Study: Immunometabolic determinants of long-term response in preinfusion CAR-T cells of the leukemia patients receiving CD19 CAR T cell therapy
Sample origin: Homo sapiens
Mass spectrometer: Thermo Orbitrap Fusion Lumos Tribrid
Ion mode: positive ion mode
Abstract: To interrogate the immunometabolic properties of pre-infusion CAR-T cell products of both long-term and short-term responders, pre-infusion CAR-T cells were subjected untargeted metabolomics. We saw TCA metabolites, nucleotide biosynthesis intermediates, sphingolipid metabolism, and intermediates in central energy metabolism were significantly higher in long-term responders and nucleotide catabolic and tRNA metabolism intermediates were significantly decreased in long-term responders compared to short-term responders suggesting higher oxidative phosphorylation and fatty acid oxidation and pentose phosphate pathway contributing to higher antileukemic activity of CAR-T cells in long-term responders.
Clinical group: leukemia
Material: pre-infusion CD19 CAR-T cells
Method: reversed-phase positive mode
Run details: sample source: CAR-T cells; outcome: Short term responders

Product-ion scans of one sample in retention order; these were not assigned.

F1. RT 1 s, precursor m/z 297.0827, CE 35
(61.010, 1); (73.047, 30); (75.026, 1); (91.057, 21); (207.033, 1); (209.012, 4); (223.028, 4); (225.044, 25); (227.023, 4); (229.002, 5); (248.989, 3); (251.004, 1); (265.020, 22); (267.000, 77); (268.979, 2); (281.052, 100); (283.031, 83); (285.010, 2)

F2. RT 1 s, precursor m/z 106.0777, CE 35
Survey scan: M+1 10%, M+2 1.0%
(65.039, 7); (79.054, 1); (91.054, 100); (95.049, 1); (106.078, 8)

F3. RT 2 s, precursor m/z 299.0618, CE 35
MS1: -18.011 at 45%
(59.970, 55); (84.278, 62); (147.792, 59); (178.285, 100); (195.542, 57); (196.445, 61); (198.550, 59); (235.623, 58); (252.240, 64)

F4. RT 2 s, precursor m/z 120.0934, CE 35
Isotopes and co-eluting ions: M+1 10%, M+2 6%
(50.712, 100); (53.807, 55); (62.375, 54); (66.454, 57); (68.808, 54); (77.123, 59); (77.728, 50); (94.164, 49); (102.888, 52)

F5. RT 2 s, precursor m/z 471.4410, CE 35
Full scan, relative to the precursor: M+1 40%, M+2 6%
(88.888, 90); (209.964, 87); (368.168, 98); (412.768, 100)

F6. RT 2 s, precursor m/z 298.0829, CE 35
(73.047, 24); (74.046, 5); (74.050, 3); (91.057, 26); (92.057, 6); (92.061, 4); (225.043, 10); (226.044, 18); (227.022, 3); (228.022, 5); (230.002, 5); (266.021, 6); (266.999, 13); (268.000, 79); (282.052, 20); (283.031, 15); (284.031, 100); (286.010, 3)

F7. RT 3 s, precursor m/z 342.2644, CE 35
(73.047, 9); (78.085, 4); (91.057, 5); (149.045, 100); (161.016, 5); (167.056, 68); (231.913, 4); (251.847, 5); (321.289, 4)

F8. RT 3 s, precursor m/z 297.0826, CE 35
(73.047, 29); (75.043, 2); (91.057, 24); (93.054, 2); (223.027, 2); (225.043, 13); (227.023, 3); (227.040, 4); (229.002, 5); (265.020, 15); (267.000, 82); (268.000, 2); (268.979, 6); (268.997, 18); (281.052, 62); (283.031, 100); (285.010, 6); (285.028, 20)

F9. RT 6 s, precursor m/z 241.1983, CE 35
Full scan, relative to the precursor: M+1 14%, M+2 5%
(55.054, 2); (57.070, 2); (59.031, 2); (62.990, 3); (67.054, 2); (69.070, 2); (75.026, 72); (77.042, 2); (81.070, 3); (93.036, 100); (95.085, 3); (115.057, 9); (119.052, 3); (129.073, 2); (213.167, 6); (223.190, 2); (225.043, 4); (241.199, 43)

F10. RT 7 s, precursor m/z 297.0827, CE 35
(61.010, 1); (73.047, 28); (91.057, 31); (209.012, 3); (223.028, 4); (225.043, 30); (227.023, 6); (229.002, 7); (248.987, 1); (265.020, 12); (267.000, 85); (268.979, 2); (281.051, 51); (283.031, 100); (285.010, 4)

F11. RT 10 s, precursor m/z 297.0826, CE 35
(73.047, 19); (91.057, 18); (95.086, 2); (149.942, 1); (223.028, 2); (225.043, 9); (227.023, 2); (227.040, 3); (229.002, 3); (251.004, 1); (265.020, 14); (266.999, 64); (268.979, 6); (268.997, 13); (281.051, 60); (283.031, 100); (285.010, 6); (285.028, 19)

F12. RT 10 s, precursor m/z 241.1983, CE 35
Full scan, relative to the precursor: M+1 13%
(55.054, 3); (59.031, 3); (61.010, 2); (67.054, 2); (69.070, 2); (75.026, 75); (77.042, 3); (81.070, 2); (83.085, 2); (93.036, 100); (109.101, 2); (115.057, 7); (119.052, 2); (129.073, 2); (169.933, 2); (213.167, 5); (225.044, 3); (241.199, 41)

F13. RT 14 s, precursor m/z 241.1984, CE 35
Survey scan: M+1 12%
(55.054, 2); (57.070, 2); (59.031, 3); (61.010, 1); (62.989, 2); (67.054, 2); (69.070, 2); (75.026, 81); (77.042, 2); (81.070, 3); (83.085, 2); (93.037, 100); (115.057, 12); (119.052, 2); (129.073, 2); (213.167, 7); (225.043, 2); (241.199, 39)

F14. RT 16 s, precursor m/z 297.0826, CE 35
(73.047, 27); (91.057, 28); (193.847, 1); (207.032, 1); (209.011, 2); (223.027, 3); (225.043, 27); (227.023, 6); (229.002, 5); (254.963, 1); (265.020, 10); (266.976, 1); (267.000, 86); (268.979, 2); (281.051, 48); (283.031, 100); (285.010, 3); (297.083, 2)

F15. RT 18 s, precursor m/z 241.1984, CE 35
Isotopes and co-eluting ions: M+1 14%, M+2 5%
(55.054, 3); (57.070, 2); (59.031, 2); (62.990, 2); (67.054, 2); (69.070, 2); (75.026, 71); (77.042, 2); (81.070, 2); (93.036, 100); (95.085, 3); (109.101, 2); (115.057, 9); (119.052, 2); (129.073, 2); (213.167, 7); (225.043, 2); (241.199, 45)

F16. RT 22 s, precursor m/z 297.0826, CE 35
(61.011, 1); (73.047, 31); (75.026, 1); (91.057, 29); (209.011, 3); (223.028, 3); (225.043, 26); (227.022, 8); (229.002, 5); (265.020, 10); (266.999, 83); (268.979, 1); (281.051, 41); (283.031, 100); (285.011, 3)

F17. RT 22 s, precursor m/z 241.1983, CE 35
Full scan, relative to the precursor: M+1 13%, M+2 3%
(55.054, 2); (59.031, 2); (67.054, 3); (69.070, 2); (75.026, 84); (77.042, 3); (81.070, 2); (83.086, 2); (93.036, 100); (95.085, 2); (97.065, 1); (109.101, 2); (115.057, 9); (119.052, 3); (169.932, 2); (213.167, 7); (225.043, 4); (241.199, 46)

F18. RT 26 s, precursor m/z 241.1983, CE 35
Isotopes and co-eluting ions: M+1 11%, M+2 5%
(55.054, 2); (57.070, 2); (59.031, 2); (69.070, 3); (75.026, 80); (77.042, 2); (81.070, 2); (91.057, 2); (93.036, 100); (95.085, 2); (109.101, 2); (115.057, 10); (119.052, 2); (129.073, 2); (169.933, 2); (213.167, 7); (225.043, 4); (241.199, 44)

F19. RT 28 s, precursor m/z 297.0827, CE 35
(73.047, 29); (75.026, 2); (91.057, 26); (207.032, 1); (209.012, 2); (223.027, 3); (225.043, 26); (227.022, 7); (229.002, 4); (265.020, 8); (266.999, 82); (268.979, 2); (281.051, 46); (283.031, 100); (285.010, 3)

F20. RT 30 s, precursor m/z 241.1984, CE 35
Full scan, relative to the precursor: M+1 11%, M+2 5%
(59.031, 3); (62.990, 2); (67.054, 2); (69.070, 3); (75.026, 85); (77.042, 2); (81.070, 3); (91.057, 2); (93.036, 100); (95.085, 2); (97.101, 2); (115.057, 10); (119.052, 3); (213.167, 7); (223.188, 2); (225.043, 5); (227.022, 2); (241.199, 41)

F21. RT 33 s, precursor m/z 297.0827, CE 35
(61.010, 1); (73.047, 31); (75.026, 1); (91.057, 23); (209.012, 3); (223.028, 3); (225.043, 26); (227.023, 5); (229.002, 5); (248.989, 2); (251.004, 2); (265.020, 24); (266.999, 79); (268.979, 2); (281.051, 100); (283.031, 86); (285.010, 2)

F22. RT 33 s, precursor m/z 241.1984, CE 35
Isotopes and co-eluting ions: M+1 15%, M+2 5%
(55.054, 2); (59.031, 2); (62.990, 2); (69.070, 2); (75.026, 78); (77.042, 2); (81.070, 2); (93.036, 100); (95.016, 2); (95.085, 3); (109.101, 2); (115.057, 8); (121.101, 2); (169.933, 2); (213.167, 9); (223.188, 2); (225.043, 3); (241.199, 49)

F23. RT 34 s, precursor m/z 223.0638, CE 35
(67.054, 4); (73.047, 12); (75.026, 10); (81.070, 4); (91.057, 11); (93.037, 10); (95.086, 7); (105.034, 7); (109.101, 4); (119.086, 3); (151.024, 4); (155.975, 3); (191.001, 6); (192.981, 4); (201.972, 4); (207.032, 12); (209.012, 100); (211.009, 74)

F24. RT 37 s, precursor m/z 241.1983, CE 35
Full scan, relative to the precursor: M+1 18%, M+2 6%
(55.054, 2); (57.070, 1); (59.031, 2); (69.070, 2); (75.026, 79); (77.042, 2); (81.070, 2); (91.057, 1); (93.037, 100); (95.085, 2); (107.052, 1); (115.057, 9); (119.053, 3); (121.101, 1); (213.167, 6); (223.188, 2); (225.044, 4); (241.199, 39)

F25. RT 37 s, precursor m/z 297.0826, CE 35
(61.010, 2); (73.047, 28); (75.026, 1); (91.057, 29); (209.012, 4); (223.028, 3); (225.043, 27); (227.023, 6); (229.002, 5); (254.963, 1); (265.020, 9); (266.999, 82); (268.979, 3); (281.051, 33); (283.031, 100); (285.010, 3)

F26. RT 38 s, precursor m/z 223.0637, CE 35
(67.054, 3); (73.047, 13); (75.026, 8); (81.070, 4); (91.057, 13); (93.036, 9); (93.054, 4); (93.070, 3); (95.085, 8); (105.033, 5); (151.024, 4); (191.001, 5); (192.997, 4); (207.032, 10); (209.012, 100); (211.009, 75); (212.988, 3); (214.986, 4)

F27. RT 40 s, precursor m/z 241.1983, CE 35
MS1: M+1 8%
(55.054, 3); (59.031, 3); (69.070, 2); (73.047, 2); (75.026, 74); (77.042, 2); (81.070, 3); (93.036, 100); (95.085, 2); (97.101, 1); (109.101, 3); (115.057, 9); (119.052, 2); (169.933, 2); (213.167, 7); (223.187, 1); (225.043, 5); (241.199, 44)

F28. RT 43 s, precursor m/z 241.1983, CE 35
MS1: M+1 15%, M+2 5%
(55.054, 2); (57.070, 1); (59.031, 2); (67.054, 2); (69.070, 2); (75.026, 80); (77.042, 2); (81.070, 2); (83.085, 2); (93.036, 100); (93.070, 2); (95.086, 2); (97.101, 2); (115.057, 10); (119.052, 3); (213.167, 7); (225.043, 4); (241.199, 44)

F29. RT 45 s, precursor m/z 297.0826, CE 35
(61.010, 1); (73.047, 27); (91.057, 21); (207.031, 1); (209.012, 3); (223.028, 3); (225.043, 22); (227.023, 5); (229.002, 4); (248.989, 3); (265.020, 21); (266.999, 71); (268.979, 2); (281.051, 100); (283.031, 72); (285.010, 2)

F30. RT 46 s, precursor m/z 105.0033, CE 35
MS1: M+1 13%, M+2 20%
(68.982, 12); (86.993, 69); (95.049, 1); (105.003, 100)

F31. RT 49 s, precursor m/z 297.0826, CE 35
(61.010, 2); (73.047, 36); (91.057, 29); (207.032, 1); (209.012, 4); (223.028, 4); (225.043, 31); (227.023, 6); (229.002, 5); (248.989, 3); (251.004, 1); (265.020, 26); (266.999, 90); (268.979, 3); (281.051, 96); (283.031, 100); (285.010, 3)

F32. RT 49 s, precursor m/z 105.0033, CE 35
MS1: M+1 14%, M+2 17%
(68.982, 12); (86.993, 72); (105.003, 100)

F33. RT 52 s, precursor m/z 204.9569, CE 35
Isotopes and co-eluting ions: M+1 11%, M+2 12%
(90.977, 100); (93.070, 1); (163.940, 1)

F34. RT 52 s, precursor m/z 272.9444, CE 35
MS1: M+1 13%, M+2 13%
(90.977, 100); (118.972, 1); (149.608, 1); (149.617, 2); (149.626, 2); (149.635, 1); (204.957, 13)

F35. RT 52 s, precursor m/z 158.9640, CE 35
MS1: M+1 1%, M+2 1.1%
(55.934, 2); (62.982, 1); (70.065, 2); (72.937, 2); (88.076, 2); (90.977, 100); (114.971, 2); (131.118, 17); (135.945, 1)

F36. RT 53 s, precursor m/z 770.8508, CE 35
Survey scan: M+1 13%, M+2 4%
(90.977, 19); (158.964, 37); (226.952, 100); (294.940, 4); (362.927, 38); (430.915, 42); (498.902, 8); (566.889, 4); (634.877, 2); (702.864, 2)

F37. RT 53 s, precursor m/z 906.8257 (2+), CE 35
(158.964, 20); (226.952, 100); (294.940, 5); (362.927, 34); (430.915, 36); (498.902, 26); (566.889, 25); (634.877, 14); (702.864, 9); (770.852, 4); (838.839, 2); (906.826, 3); (974.813, 2); (1042.800, 2); (1110.787, 1)

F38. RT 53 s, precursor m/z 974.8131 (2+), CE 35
(158.964, 19); (226.952, 100); (294.940, 6); (362.927, 37); (430.915, 43); (498.902, 17); (566.890, 32); (634.877, 21); (702.865, 19); (770.852, 8); (838.840, 5); (906.827, 5); (974.815, 4); (1042.802, 4); (1110.789, 3); (1178.776, 2); (1246.763, 1)

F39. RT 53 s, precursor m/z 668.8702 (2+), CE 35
(158.964, 29); (226.952, 100); (227.955, 3); (294.939, 5); (362.927, 27); (363.930, 1); (430.914, 27); (431.917, 2); (498.902, 9); (566.889, 11); (634.876, 8); (702.864, 7); (770.851, 3); (838.837, 1)

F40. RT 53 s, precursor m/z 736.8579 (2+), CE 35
(158.964, 26); (226.952, 100); (227.955, 3); (294.940, 5); (362.927, 30); (363.931, 2); (430.915, 31); (431.918, 2); (498.902, 10); (566.890, 11); (634.877, 9); (702.865, 11); (703.868, 1); (770.852, 8); (838.839, 5); (906.826, 2)

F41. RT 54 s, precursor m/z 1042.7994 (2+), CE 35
(158.964, 19); (226.952, 100); (294.940, 5); (362.927, 39); (430.915, 39); (498.902, 18); (566.890, 22); (634.877, 23); (702.865, 23); (770.852, 13); (838.840, 7); (906.827, 6); (974.815, 5); (1042.802, 6); (1110.789, 6); (1178.777, 5); (1246.764, 4); (1314.751, 3)

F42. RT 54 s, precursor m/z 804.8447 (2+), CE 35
(158.964, 25); (178.282, 1); (226.952, 100); (227.955, 3); (294.940, 5); (362.927, 32); (363.931, 2); (430.915, 34); (431.918, 2); (498.902, 12); (566.890, 12); (634.877, 9); (702.865, 12); (703.869, 1); (770.853, 11); (838.840, 8); (906.827, 6); (974.815, 3)

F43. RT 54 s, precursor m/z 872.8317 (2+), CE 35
(158.964, 25); (226.952, 100); (227.955, 3); (294.940, 5); (362.927, 34); (363.930, 2); (430.915, 38); (431.918, 2); (498.902, 13); (566.890, 14); (634.877, 10); (702.865, 12); (770.852, 11); (838.839, 11); (906.827, 9); (974.815, 6); (1042.802, 4); (1110.789, 2)

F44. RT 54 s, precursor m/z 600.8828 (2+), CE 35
(158.964, 34); (226.952, 100); (227.955, 3); (294.940, 4); (362.927, 25); (363.930, 1); (430.915, 26); (431.918, 2); (498.902, 8); (566.889, 8); (634.877, 4); (702.864, 3)

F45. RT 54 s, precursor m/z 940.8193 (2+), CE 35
(158.964, 22); (226.952, 100); (227.955, 3); (294.940, 5); (362.927, 33); (430.915, 40); (498.903, 14); (566.890, 15); (634.878, 10); (702.865, 12); (770.853, 11); (838.840, 11); (906.827, 11); (974.815, 9); (1042.802, 9); (1110.789, 7); (1178.777, 4); (1246.764, 2)

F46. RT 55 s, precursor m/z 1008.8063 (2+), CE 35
(158.964, 21); (226.952, 100); (294.940, 5); (362.927, 35); (430.915, 41); (498.902, 16); (566.890, 18); (634.877, 13); (702.865, 15); (770.852, 11); (838.839, 11); (906.827, 11); (974.814, 10); (1042.801, 11); (1110.788, 11); (1178.776, 9); (1246.763, 7); (1314.751, 4)

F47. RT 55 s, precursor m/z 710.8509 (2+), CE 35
(158.964, 26); (174.938, 10); (226.952, 100); (242.926, 52); (294.940, 5); (310.914, 4); (362.927, 31); (378.901, 15); (430.915, 33); (446.889, 14); (498.902, 11); (514.876, 5); (566.890, 13); (582.864, 5); (634.877, 12); (650.851, 4); (702.865, 12); (770.852, 8)

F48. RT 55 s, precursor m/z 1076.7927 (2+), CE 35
(158.964, 20); (226.952, 100); (362.927, 37); (430.915, 43); (498.903, 16); (566.890, 19); (634.878, 14); (702.865, 17); (770.853, 14); (838.840, 11); (906.827, 9); (974.815, 8); (1042.802, 10); (1110.790, 11); (1178.777, 10); (1246.765, 9); (1314.752, 8); (1382.740, 5)

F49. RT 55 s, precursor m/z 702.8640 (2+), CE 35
(158.964, 26); (178.287, 1); (226.952, 100); (294.939, 6); (362.927, 35); (430.914, 51); (498.902, 9); (566.889, 4); (634.876, 2); (702.864, 2); (770.850, 1)

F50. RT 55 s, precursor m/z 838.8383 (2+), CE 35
(158.964, 24); (178.288, 2); (226.952, 100); (294.939, 5); (362.927, 30); (430.914, 51); (498.902, 17); (566.889, 21); (634.876, 10); (702.863, 5); (770.850, 2); (838.837, 2); (906.824, 1)

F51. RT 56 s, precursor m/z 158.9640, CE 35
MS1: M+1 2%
(90.977, 100); (131.118, 1)

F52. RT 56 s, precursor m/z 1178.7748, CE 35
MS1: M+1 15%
(158.964, 27); (226.952, 100); (227.955, 1); (242.926, 1); (294.939, 4); (362.927, 29); (430.914, 32); (498.902, 16); (566.889, 21); (634.877, 19); (702.864, 19); (770.851, 10); (838.838, 6); (906.826, 4); (974.813, 3); (1042.800, 3); (1110.786, 3); (1178.772, 2)

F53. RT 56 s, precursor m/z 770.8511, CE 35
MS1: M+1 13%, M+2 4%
(90.977, 19); (158.964, 37); (226.952, 100); (294.940, 4); (362.927, 39); (430.914, 44); (498.902, 7); (566.889, 3); (634.877, 1); (702.862, 1)

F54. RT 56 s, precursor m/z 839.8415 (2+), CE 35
(158.964, 29); (178.285, 91); (226.952, 100); (227.956, 32); (362.928, 17); (363.930, 17); (430.915, 33); (431.918, 24); (436.532, 8); (498.905, 10); (499.907, 15); (513.655, 7); (523.648, 6); (566.892, 15); (567.891, 9); (592.349, 7); (619.992, 7); (984.699, 9)

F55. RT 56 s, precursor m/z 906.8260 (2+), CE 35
(149.614, 6); (149.623, 8); (149.631, 5); (158.964, 26); (226.952, 100); (312.858, 7); (322.888, 6); (362.927, 33); (430.915, 28); (440.802, 4); (498.903, 22); (508.789, 5); (566.747, 5); (566.890, 23); (634.879, 15); (702.725, 4); (702.866, 7); (770.715, 4)

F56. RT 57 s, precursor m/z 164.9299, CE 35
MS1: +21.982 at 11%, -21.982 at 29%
(62.982, 52); (164.930, 100)

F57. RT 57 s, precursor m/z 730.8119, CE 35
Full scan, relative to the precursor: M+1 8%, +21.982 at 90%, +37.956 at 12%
(90.977, 22); (158.965, 16); (186.914, 33); (206.896, 19); (216.925, 58); (226.954, 27); (254.902, 100); (283.073, 14); (322.890, 88); (390.803, 8); (390.879, 22); (400.832, 22); (410.861, 13); (458.791, 9); (458.867, 40); (526.779, 8); (526.855, 56); (594.843, 13)

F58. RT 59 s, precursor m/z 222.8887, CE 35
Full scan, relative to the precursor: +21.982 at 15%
(62.982, 6); (73.047, 6); (91.057, 3); (96.922, 4); (151.025, 2); (164.930, 100); (169.035, 1); (191.001, 3); (196.976, 1); (207.032, 4); (209.012, 47); (210.991, 2); (214.986, 1)

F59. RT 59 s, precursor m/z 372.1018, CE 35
(73.047, 68); (74.046, 12); (74.050, 8); (80.948, 22); (82.945, 4); (91.057, 52); (92.057, 10); (92.061, 6); (267.999, 6); (268.979, 12); (269.979, 22); (284.031, 5); (285.010, 37); (286.010, 82); (299.062, 4); (300.063, 13); (355.070, 5); (356.071, 100)

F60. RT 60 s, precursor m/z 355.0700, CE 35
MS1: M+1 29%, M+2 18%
(61.010, 3); (73.047, 88); (74.046, 16); (74.050, 11); (75.026, 2); (91.057, 80); (92.057, 15); (92.061, 10); (164.930, 9); (180.904, 10); (266.999, 2); (268.000, 5); (268.979, 15); (269.979, 34); (285.010, 41); (286.010, 100); (304.021, 3); (340.039, 2)

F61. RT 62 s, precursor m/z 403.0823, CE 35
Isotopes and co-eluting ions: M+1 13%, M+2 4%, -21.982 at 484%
(104.992, 11); (116.992, 5); (119.008, 1); (120.987, 19); (131.979, 4); (135.003, 4); (147.003, 2); (156.987, 2); (159.003, 2); (165.014, 2); (177.014, 32); (205.009, 2); (225.035, 2); (245.063, 2); (267.046, 4); (283.070, 4); (305.085, 14); (403.083, 100)

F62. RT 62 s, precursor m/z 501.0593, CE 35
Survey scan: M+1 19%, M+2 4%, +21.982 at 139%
(104.992, 4); (116.992, 2); (120.987, 8); (135.003, 2); (177.014, 13); (205.008, 1); (225.035, 1); (267.046, 2); (283.070, 1); (305.085, 7); (403.083, 100)

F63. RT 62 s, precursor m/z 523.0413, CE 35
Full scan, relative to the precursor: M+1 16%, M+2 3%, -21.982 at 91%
(104.992, 4); (116.992, 2); (120.987, 9); (135.003, 2); (159.003, 1); (164.930, 2); (165.014, 1); (177.014, 16); (205.009, 1); (225.035, 2); (267.046, 3); (283.070, 2); (305.085, 9); (385.072, 1); (403.083, 100); (523.041, 36)

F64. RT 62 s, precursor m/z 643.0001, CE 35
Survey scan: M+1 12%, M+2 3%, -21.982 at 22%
(104.992, 4); (116.992, 1); (120.987, 10); (135.003, 2); (164.930, 10); (165.013, 1); (177.014, 17); (186.913, 1); (225.035, 1); (267.046, 2); (283.071, 1); (305.085, 9); (403.083, 100); (523.042, 13); (527.013, 2); (545.023, 15); (624.989, 4); (643.000, 27)

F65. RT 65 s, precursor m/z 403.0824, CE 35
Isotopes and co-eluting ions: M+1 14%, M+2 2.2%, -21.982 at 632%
(104.992, 11); (116.992, 5); (120.987, 21); (131.979, 4); (135.003, 3); (147.003, 2); (156.987, 2); (159.003, 2); (164.930, 2); (165.014, 2); (177.014, 34); (205.008, 2); (225.035, 2); (267.045, 4); (283.070, 4); (288.861, 2); (305.085, 14); (403.082, 100)

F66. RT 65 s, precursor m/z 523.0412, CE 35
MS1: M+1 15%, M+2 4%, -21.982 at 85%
(104.992, 3); (116.992, 2); (120.987, 8); (135.003, 2); (159.003, 1); (164.930, 3); (177.014, 16); (205.008, 1); (225.035, 2); (267.045, 3); (283.070, 4); (305.085, 10); (403.082, 100); (523.041, 36)

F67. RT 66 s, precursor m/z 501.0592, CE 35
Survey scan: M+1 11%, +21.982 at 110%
(104.992, 3); (116.992, 2); (120.987, 8); (135.003, 1); (164.930, 2); (177.013, 15); (205.008, 1); (225.035, 1); (267.045, 2); (283.070, 2); (288.861, 2); (305.084, 8); (381.101, 2); (403.083, 100); (426.830, 3)

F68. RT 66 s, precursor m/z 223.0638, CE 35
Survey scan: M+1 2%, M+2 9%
(73.047, 12); (75.026, 8); (91.057, 9); (93.036, 12); (93.054, 3); (95.049, 3); (95.085, 7); (105.034, 5); (109.101, 3); (151.024, 6); (164.930, 41); (191.001, 10); (192.980, 4); (192.998, 3); (207.032, 12); (209.012, 100); (211.009, 71); (212.987, 4)

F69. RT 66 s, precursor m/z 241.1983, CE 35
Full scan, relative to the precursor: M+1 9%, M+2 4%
(55.054, 3); (59.031, 2); (67.054, 2); (69.070, 2); (75.026, 73); (77.042, 2); (81.070, 3); (93.036, 100); (115.057, 8); (119.052, 3); (124.937, 8); (142.948, 38); (180.904, 2); (213.167, 6); (223.064, 2); (225.043, 5); (227.022, 2); (241.198, 39)

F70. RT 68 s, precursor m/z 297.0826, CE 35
(59.060, 1); (73.047, 28); (91.057, 20); (180.904, 2); (209.012, 3); (223.028, 3); (225.043, 23); (227.023, 5); (229.002, 5); (248.989, 2); (265.020, 20); (267.000, 70); (268.979, 2); (281.052, 100); (283.031, 79); (285.010, 2)

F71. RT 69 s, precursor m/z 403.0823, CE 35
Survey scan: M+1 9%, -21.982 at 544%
(104.992, 8); (116.992, 5); (120.987, 19); (131.979, 4); (135.003, 4); (147.003, 3); (159.003, 4); (164.930, 9); (177.013, 32); (186.912, 5); (207.023, 2); (225.035, 3); (267.045, 4); (283.070, 24); (288.860, 14); (305.085, 14); (306.871, 7); (403.083, 100)

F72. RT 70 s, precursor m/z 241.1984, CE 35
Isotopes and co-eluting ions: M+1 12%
(55.054, 2); (59.031, 2); (62.989, 2); (67.054, 2); (75.026, 78); (77.042, 2); (81.070, 2); (91.057, 2); (93.036, 100); (115.057, 10); (119.052, 2); (124.937, 4); (125.000, 2); (142.948, 31); (209.012, 2); (213.167, 8); (225.043, 5); (241.199, 44)

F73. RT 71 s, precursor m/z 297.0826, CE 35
(61.010, 1); (73.047, 31); (75.026, 1); (91.057, 24); (207.032, 2); (209.012, 4); (223.028, 3); (225.043, 26); (227.023, 5); (229.002, 4); (248.989, 3); (251.003, 1); (265.020, 23); (266.999, 79); (268.978, 2); (281.051, 100); (283.031, 84); (285.009, 2)

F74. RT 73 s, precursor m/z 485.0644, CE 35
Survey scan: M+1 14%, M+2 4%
(142.948, 4); (185.042, 11); (203.053, 24); (365.106, 100); (485.065, 2)
